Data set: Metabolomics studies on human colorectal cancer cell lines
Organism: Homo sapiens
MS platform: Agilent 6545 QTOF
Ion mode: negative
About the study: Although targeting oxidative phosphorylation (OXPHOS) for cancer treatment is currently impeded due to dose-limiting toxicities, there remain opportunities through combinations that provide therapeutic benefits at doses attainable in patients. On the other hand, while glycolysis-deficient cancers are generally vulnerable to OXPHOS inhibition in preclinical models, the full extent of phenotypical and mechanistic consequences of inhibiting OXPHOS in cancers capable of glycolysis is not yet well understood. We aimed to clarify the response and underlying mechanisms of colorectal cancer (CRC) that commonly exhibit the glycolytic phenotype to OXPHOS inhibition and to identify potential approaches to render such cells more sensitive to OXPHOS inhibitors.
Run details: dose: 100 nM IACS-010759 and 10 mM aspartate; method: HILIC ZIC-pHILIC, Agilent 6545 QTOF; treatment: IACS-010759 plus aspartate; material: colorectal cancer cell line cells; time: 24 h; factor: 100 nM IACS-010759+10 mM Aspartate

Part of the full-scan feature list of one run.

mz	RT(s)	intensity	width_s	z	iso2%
1016.132	126	1.1e4	5	1	-
390.107	126	1.1e4	6	-	-
716.605	126	1.1e4	4	-	-
252.015	127	7.4e4	13	1	-
252.034	127	3.8e4	13	-	-
416.111	127	3.1e4	6	-	-
347.106	127	1.2e4	4	1	-
344.043	127	1.1e4	4	-	-
252.998	128	1.7e4	14	-	-
560.874	129	1.4e4	68	-	-
981.995	161	7.9e5	66	-	-
131.013	172	1.2e4	49	-	-
417.096	181	2.4e4	4	1	-
249.994	184	1.3e5	132	-	-
778.512	190	1.8e4	11	1	-
489.276	191	2.1e4	18	1	-
473.281	192	8.2e4	20	1	7
865.501	193	2.7e4	20	-	-
465.302	194	4.3e4	22	1	11
465.326	194	2.3e4	22	-	-
915.594	194	1.8e4	24	1	30
474.308	194	1.2e4	11	1	-
883.533	194	7.3e4	24	1	-
911.561	194	3.3e4	26	1	-
889.576	194	2.7e4	28	-	-
897.586	194	1.7e4	30	-	-
773.533	194	1.6e4	30	-	-
858.522	194	1.4e4	24	-	-
813.545	194	1.2e4	38	-	-
887.561	195	7.2e4	26	1	-
881.517	195	2.3e4	24	1	-
655.420	195	1.7e4	20	-	-
861.548	196	1.0e5	26	1	-
909.547	196	4.8e4	24	1	-
859.532	196	3.4e4	23	1	-
807.498	196	2.2e4	28	1	-
893.566	196	1.2e4	32	-	-
885.548	196	1.5e5	24	1	-
863.563	196	1.0e5	32	1	20
834.526	196	6.4e4	35	-	-
747.516	196	4.5e4	32	-	-
833.517	196	4.3e4	26	-	-
869.559	196	3.5e4	29	-	-
760.514	196	3.4e4	39	-	-
867.544	196	3.1e4	32	-	-
814.557	196	2.7e4	39	-	-
810.527	196	2.1e4	42	1	-
913.575	196	1.7e4	27	-	-
761.531	196	1.6e4	59	-	-
339.199	196	1.3e4	58	-	-
907.531	196	1.1e4	23	-	-
835.533	197	1.2e5	30	1	24
786.528	197	3.5e4	40	1	-
857.517	197	3.0e4	24	-	-
895.574	197	2.6e4	28	-	-
890.584	197	1.5e4	27	1	-
803.571	197	1.1e4	40	-	-
816.572	198	4.4e4	45	1	-
529.461	198	1.3e4	27	1	-
788.544	199	2.7e5	42	1	23
774.541	199	5.0e4	37	-	-
870.581	199	2.7e4	32	1	-
812.542	199	2.5e4	41	-	-
772.530	199	1.6e4	30	-	-
563.549	199	1.4e4	35	-	-
746.511	199	4.4e4	33	-	-
868.565	199	3.4e4	33	-	-
894.582	199	2.0e4	32	-	-
843.561	199	1.7e4	35	-	-
896.589	199	1.7e4	33	-	-
838.552	199	1.4e4	43	1	-
699.496	199	1.1e4	39	-	-
748.526	200	6.2e4	35	1	-
750.540	200	3.4e4	43	1	-
776.555	200	3.2e4	37	1	-
722.510	200	3.1e4	39	1	-
646.613	200	2.8e4	32	1	-
842.571	200	2.5e4	40	-	-
325.183	200	2.1e4	60	-	-
802.567	200	2.1e4	39	-	-
762.521	200	2.1e4	35	-	-
807.587	200	1.3e4	26	-	-
535.518	200	1.1e4	34	-	-
746.542	201	2.6e4	29	-	-
804.576	201	1.9e4	39	1	-
807.540	201	1.4e4	26	-	-
875.611	201	1.4e4	38	-	-
892.577	201	1.3e4	30	-	-
740.525	201	1.2e4	39	1	-
815.560	201	1.2e4	44	-	-
738.508	201	1.1e4	34	-	-
536.505	201	1.1e5	34	1	21
846.586	201	9.7e4	39	1	-
766.538	201	8.1e4	38	1	25
848.600	201	7.9e4	43	1	19
742.538	201	4.9e4	37	-	-
793.544	201	3.7e4	43	-	-
775.545	201	2.8e4	37	-	-
872.615	201	1.9e4	41	-	-
620.597	201	1.7e4	30	-	-
